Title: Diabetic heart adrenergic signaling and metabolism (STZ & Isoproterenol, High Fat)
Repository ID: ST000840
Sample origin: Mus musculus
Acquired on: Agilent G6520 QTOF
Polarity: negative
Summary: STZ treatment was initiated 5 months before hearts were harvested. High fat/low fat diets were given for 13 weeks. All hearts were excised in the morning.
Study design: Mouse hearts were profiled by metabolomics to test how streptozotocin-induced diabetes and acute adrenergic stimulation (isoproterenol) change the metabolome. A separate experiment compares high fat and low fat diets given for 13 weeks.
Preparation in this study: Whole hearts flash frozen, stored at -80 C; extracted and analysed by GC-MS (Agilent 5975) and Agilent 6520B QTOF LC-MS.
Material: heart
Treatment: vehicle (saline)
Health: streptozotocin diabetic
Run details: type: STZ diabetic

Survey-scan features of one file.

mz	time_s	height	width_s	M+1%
407.241	131	9.4e2	8	-
302.047	131	8.9e2	12	-
729.497	132	3.6e3	10	46
689.472	132	3.2e3	10	-
709.517	132	2.7e3	9	-
243.050	132	1.6e3	16	-
269.042	132	1.5e3	13	-
445.345	132	1.2e3	10	-
422.126	132	1.1e3	10	-
779.525	132	1.1e3	13	-
247.031	132	1.0e3	13	-
590.295	132	8.3e2	12	-
818.594	133	3.3e3	14	-
281.028	133	1.9e3	16	-
1159.951	133	1.8e3	22	-
639.414	133	1.7e3	7	-
349.103	133	1.2e3	15	-
759.533	133	1.1e3	13	-
1090.204	133	1.1e3	9	97
1165.216	133	9.2e2	11	107
1121.658	134	3.2e3	12	86
661.472	134	2.0e3	5	-
551.308	134	1.8e3	9	-
827.547	134	1.2e3	11	-
233.141	134	1.2e3	5	-
695.479	134	1.0e3	7	-
696.569	134	1.0e3	7	-
545.255	134	9.4e2	8	-
753.524	135	2.0e3	16	-
580.325	135	1.4e3	7	-
615.876	135	9.9e2	9	-
781.518	135	8.9e2	5	71
807.959	136	2.2e3	20	-
757.522	136	1.3e3	14	-
421.198	136	1.3e3	7	-
613.875	136	1.2e3	19	-
752.539	136	1.1e3	12	-
123.999	137	3.1e3	14	-
1112.947	137	2.0e3	20	-
735.529	137	1.6e3	14	-
135.887	137	8.6e2	9	-
709.522	138	3.2e3	18	-
991.917	138	2.6e3	16	21
717.499	138	2.2e3	15	61
1009.969	138	1.4e3	15	-
691.948	138	1.2e3	19	-
710.545	138	1.1e3	6	-
889.928	138	9.0e2	13	-
359.099	138	8.7e2	11	-
841.935	139	3.9e3	16	-
708.516	139	2.5e3	6	-
711.913	139	2.2e3	16	-
700.568	139	1.8e3	10	-
755.518	139	1.8e3	14	-
734.525	139	1.6e3	4	-
737.314	139	1.2e3	13	-
713.549	139	1.2e3	10	-
745.896	139	1.0e3	12	-
687.556	140	4.4e3	8	48
136.883	140	2.7e3	15	-
646.561	140	2.6e3	10	55
669.543	140	2.5e3	7	-
711.540	140	2.5e3	15	-
661.482	140	2.2e3	4	51
1121.979	140	1.9e3	20	32
323.058	140	1.5e3	9	-
719.510	140	1.2e3	14	-
674.558	140	1.2e3	9	-
938.958	140	1.2e3	19	-
713.541	140	9.9e2	6	-
641.530	141	4.6e3	10	-
321.062	141	3.3e3	8	-
149.992	141	3.0e3	7	-
278.159	141	3.0e3	6	-
635.183	141	2.6e3	15	-
515.128	141	1.5e3	13	40
637.183	141	1.5e3	12	-
395.079	141	1.3e3	10	-
1161.948	141	9.7e2	14	-
877.914	141	9.2e2	14	-
397.074	141	9.0e2	4	-
383.050	141	9.0e2	8	-
93.028	142	4.2e3	8	-
355.094	142	2.5e3	5	-
751.535	142	2.0e3	18	-
369.223	142	1.7e3	4	-
537.251	142	1.3e3	7	-
357.097	142	1.0e3	13	-
474.281	143	4.7e3	9	-
1171.596	143	3.8e3	6	-
516.284	143	2.3e3	10	-
1124.631	143	1.9e3	6	-
515.280	143	1.5e3	4	-
545.293	143	1.2e3	10	-
1185.689	143	1.1e3	26	-
716.502	143	9.4e2	12	-
415.212	143	8.3e2	4	-
507.230	144	4.3e3	5	-
476.287	144	3.9e3	10	-
331.249	144	3.7e3	5	-
251.188	144	3.6e3	4	-
253.203	144	2.4e3	4	-
406.142	144	2.3e3	9	-
1048.539	144	2.2e3	4	-
331.189	144	1.7e3	8	-
1014.548	144	1.6e3	5	-
1024.536	144	1.5e3	4	-
478.293	144	1.5e3	9	-
242.070	144	1.4e3	7	-
604.505	144	1.4e3	10	-
146.072	144	1.3e3	9	-
329.236	144	1.1e3	9	-
839.529	144	1.1e3	22	-
800.534	144	1.0e3	18	-
804.550	144	9.2e2	10	-
1016.556	144	9.1e2	5	-
129.019	144	8.6e2	16	-
459.230	145	4.7e3	10	-
1149.667	145	4.6e3	5	65
202.097	145	3.9e3	8	-
483.232	145	3.7e3	6	-
542.304	145	3.6e3	5	-
271.213	145	3.4e3	7	-
1073.623	145	3.2e3	5	62
990.547	145	3.1e3	6	51
460.237	145	3.0e3	8	-
1018.576	145	2.7e3	6	66
574.295	145	2.7e3	7	-
461.249	145	2.7e3	8	-
551.290	145	2.6e3	5	-
1000.533	145	2.3e3	6	60
299.242	145	2.1e3	6	-
562.312	145	2.1e3	12	-
187.075	145	2.1e3	8	-
952.533	145	2.0e3	6	-
125.025	145	1.8e3	11	-
678.325	145	1.8e3	7	-
520.312	145	1.7e3	6	-
846.576	145	1.6e3	8	-
862.528	145	1.5e3	5	-
864.536	145	1.5e3	5	-
489.212	145	1.5e3	6	-
594.321	145	1.2e3	11	-
994.591	145	1.2e3	5	-
413.273	145	1.1e3	6	-
503.271	145	1.0e3	6	-
848.566	145	9.7e2	7	-
640.316	145	9.0e2	8	-
1105.698	146	4.1e3	6	62
1049.616	146	3.8e3	4	-
928.534	146	3.4e3	5	47
1101.650	146	3.3e3	5	56
468.230	146	3.3e3	8	-
550.293	146	3.3e3	7	-
492.289	146	3.0e3	9	-
472.305	146	2.8e3	7	-
479.279	146	2.4e3	8	-
818.566	146	2.3e3	5	64
484.237	146	2.0e3	5	-
423.233	146	1.9e3	6	-
930.549	146	1.9e3	6	-
419.238	146	1.8e3	9	-
124.993	146	1.8e3	8	-
970.581	146	1.7e3	6	69
957.568	146	1.7e3	6	-
942.553	146	1.7e3	6	56
497.257	146	1.5e3	7	-
966.553	146	1.2e3	5	-
954.547	146	1.2e3	7	-
816.536	146	1.1e3	5	-
1104.668	146	9.1e2	4	-
609.361	146	8.4e2	6	-
904.533	147	4.7e3	7	55
946.580	147	4.1e3	7	58
180.008	147	3.8e3	8	-
570.323	147	3.4e3	9	-
241.070	147	3.0e3	8	-
1025.596	147	2.9e3	9	54
544.296	147	2.7e3	9	-
958.576	147	2.4e3	7	59
444.275	147	2.0e3	9	-
607.332	147	1.9e3	8	-
546.291	147	1.3e3	11	-
78.953	147	1.1e3	6	-
1052.604	147	1.1e3	7	-
919.554	147	1.1e3	6	-
764.506	147	9.4e2	7	-
496.261	148	4.2e3	11	-
243.183	148	2.7e3	7	-
296.067	148	2.6e3	6	-
974.606	148	2.5e3	7	68
356.086	148	2.3e3	7	-
224.058	148	2.2e3	9	-
610.377	148	1.6e3	7	-
493.186	148	1.5e3	9	-
448.257	148	1.4e3	7	-
451.262	148	1.3e3	9	-
447.261	148	1.2e3	9	-
135.040	148	1.1e3	8	-
491.217	148	1.0e3	6	-
736.489	148	9.0e2	8	-
634.358	149	4.5e3	8	41
590.289	149	3.7e3	10	-
277.046	149	3.6e3	10	-
431.200	149	2.3e3	9	-
332.043	149	2.2e3	11	-
442.261	149	2.1e3	8	-
215.153	150	2.1e3	7	-
509.222	150	1.7e3	5	-
467.175	150	1.7e3	9	-
485.244	150	1.2e3	9	-
420.233	150	1.0e3	7	-
213.134	151	3.8e3	5	-
416.248	151	1.4e3	5	-
521.222	151	1.4e3	10	-
794.919	151	1.2e3	15	-
581.934	151	9.9e2	28	-
116.955	152	1.1e3	44	-
636.188	153	1.0e3	40	-
505.176	153	8.4e2	22	-
187.123	154	3.3e3	10	-
132.992	154	1.4e3	10	-
844.916	154	9.3e2	12	-
263.030	155	1.4e3	10	-
390.228	155	1.3e3	8	-
271.089	155	9.8e2	7	-
293.044	155	8.9e2	9	-
172.948	156	2.3e3	63	-
834.485	156	1.0e3	19	-
637.184	156	9.5e2	24	-
832.478	157	1.2e3	24	-
444.114	157	8.6e2	24	-
112.042	158	2.4e3	32	-
848.470	158	1.5e3	18	61
824.485	158	1.4e3	12	-
258.908	158	1.1e3	33	-
794.530	158	1.1e3	13	-
848.562	158	1.0e3	13	52
627.331	159	9.1e2	14	-
422.213	160	1.8e3	13	37
154.937	160	1.6e3	56	-
391.264	160	1.2e3	10	-
850.480	160	9.7e2	17	-
411.091	160	9.6e2	17	-
92.921	160	8.6e2	18	-
435.251	161	1.1e3	6	-
265.027	161	1.0e3	24	-
769.520	162	1.1e3	20	-
248.960	163	1.3e3	48	-
159.092	163	1.2e3	14	-
824.478	164	1.7e3	15	48
283.096	164	9.8e2	6	-
245.061	164	8.4e2	8	-
514.272	165	1.3e3	8	-
519.090	165	9.9e2	27	-
711.914	165	9.3e2	78	-
302.051	166	3.0e3	33	22
200.045	167	1.3e3	29	-
322.976	167	1.2e3	15	-
465.106	167	8.7e2	9	-
301.007	168	1.4e3	15	-
265.108	169	1.1e3	7	-
863.495	170	1.6e3	20	-
598.187	172	3.0e3	11	-
110.018	172	2.4e3	29	-
599.203	172	2.2e3	12	-
640.172	172	1.9e3	12	42
606.258	172	1.4e3	8	-
547.243	172	1.2e3	14	-
480.951	172	9.2e2	8	-
1071.509	173	4.5e3	8	51
886.524	173	2.2e3	27	64
600.198	173	2.1e3	14	34
329.232	173	1.5e3	9	-
331.251	173	1.2e3	52	-
604.201	173	1.1e3	6	-
526.473	173	9.6e2	6	-
560.219	174	2.4e3	15	33
578.229	174	2.2e3	6	36
479.162	174	1.5e3	5	-
824.495	174	1.0e3	8	-
586.222	174	9.0e2	12	-
1025.527	175	3.8e3	9	50
546.239	175	3.6e3	12	-
365.221	175	2.4e3	7	-
335.209	175	2.2e3	8	-
250.131	175	1.9e3	7	-
1047.522	175	1.4e3	9	61
260.059	175	1.0e3	42	-
303.218	176	4.3e3	13	31
409.244	176	2.5e3	8	-
326.094	176	2.2e3	29	-
520.238	176	1.6e3	15	-
300.186	176	1.6e3	5	-
266.078	176	1.5e3	24	-
987.550	176	1.4e3	7	53
349.225	176	1.3e3	5	-
214.037	176	1.2e3	11	-
453.123	176	9.8e2	12	-
583.352	176	8.6e2	12	-
558.215	177	3.5e3	15	32
1005.559	177	2.3e3	11	65
1001.528	177	2.0e3	9	54
177.155	177	1.6e3	10	-
329.235	177	1.2e3	8	-
1023.513	177	1.0e3	10	51
140.005	177	9.7e2	11	-
999.511	177	8.7e2	9	53
498.242	178	3.0e3	13	-
522.244	178	2.7e3	18	-
1003.544	178	2.0e3	9	57
483.283	178	2.0e3	7	-
298.170	178	1.8e3	10	-
504.286	178	1.2e3	14	-
451.286	178	1.1e3	7	-
856.510	178	9.0e2	22	-
122.023	178	8.7e2	8	-
196.027	179	3.5e3	19	-
439.256	179	2.7e3	9	-
599.209	179	2.3e3	57	-
977.528	179	1.4e3	10	43
289.048	179	1.1e3	64	-
979.541	179	1.1e3	10	-
506.305	179	8.9e2	18	-
518.238	179	8.6e2	6	-
637.183	179	8.5e2	49	-
469.265	180	3.6e3	8	31
536.226	180	3.6e3	14	-
513.289	180	2.7e3	10	36
241.061	180	2.4e3	12	-
458.248	180	1.4e3	7	40
470.265	180	1.2e3	9	-
450.276	181	2.6e3	13	-
534.216	181	2.3e3	13	38
936.542	181	2.1e3	22	-
981.555	181	1.3e3	11	59
601.338	181	1.1e3	13	-
435.191	181	9.4e2	11	-
917.559	181	9.0e2	8	-
955.547	181	8.5e2	13	-
537.230	182	2.4e3	9	-
557.315	182	2.0e3	8	-
494.223	182	1.9e3	14	-
168.978	182	1.5e3	11	-
959.577	182	1.1e3	11	-
777.517	182	1.1e3	20	-
957.557	182	9.3e2	7	-
411.225	183	3.5e3	10	19
510.216	183	3.1e3	17	33
455.251	183	2.5e3	11	-
377.223	183	1.9e3	8	-
499.265	183	1.6e3	7	-
324.177	183	1.6e3	9	-
913.509	183	1.5e3	16	-
961.581	183	1.3e3	10	-
769.512	183	1.1e3	5	-
543.292	183	1.0e3	11	-
620.571	183	9.2e2	15	-
933.562	183	8.6e2	10	-
284.253	184	1.7e3	37	-
937.545	184	1.6e3	21	-
377.218	184	1.5e3	8	-
938.534	184	1.4e3	30	81
506.295	184	9.9e2	11	-
213.113	185	4.5e3	45	-
529.284	185	2.7e3	11	-
442.236	185	2.0e3	9	-
617.335	185	1.2e3	15	44
915.520	185	9.7e2	28	-
135.042	185	9.4e2	14	-
523.237	185	8.9e2	8	-
735.494	185	8.5e2	25	-
168.056	186	4.6e3	41	-
289.126	186	3.3e3	34	-
839.475	186	2.9e3	9	-
573.305	186	1.9e3	12	-
511.215	186	8.4e2	9	-
573.310	187	1.8e3	11	-
541.248	187	1.0e3	13	-
112.043	187	9.6e2	16	-
823.551	187	9.2e2	41	-
407.147	187	8.9e2	30	-
247.030	187	8.8e2	21	-
263.104	188	3.6e3	40	-
509.197	188	1.5e3	5	-
530.284	188	1.4e3	14	-
709.348	188	1.2e3	9	44
272.156	188	1.1e3	8	-
1186.109	189	2.5e3	8	41
271.087	189	1.2e3	7	-
834.490	189	9.6e2	34	-
269.041	190	1.6e3	27	-
288.150	190	1.4e3	32	-
233.064	190	1.0e3	45	-
323.096	190	9.8e2	6	-
60.989	191	1.9e3	28	-
443.113	191	1.4e3	27	-
268.969	192	3.7e3	9	-
815.464	192	2.7e3	12	62
839.500	192	1.8e3	4	-
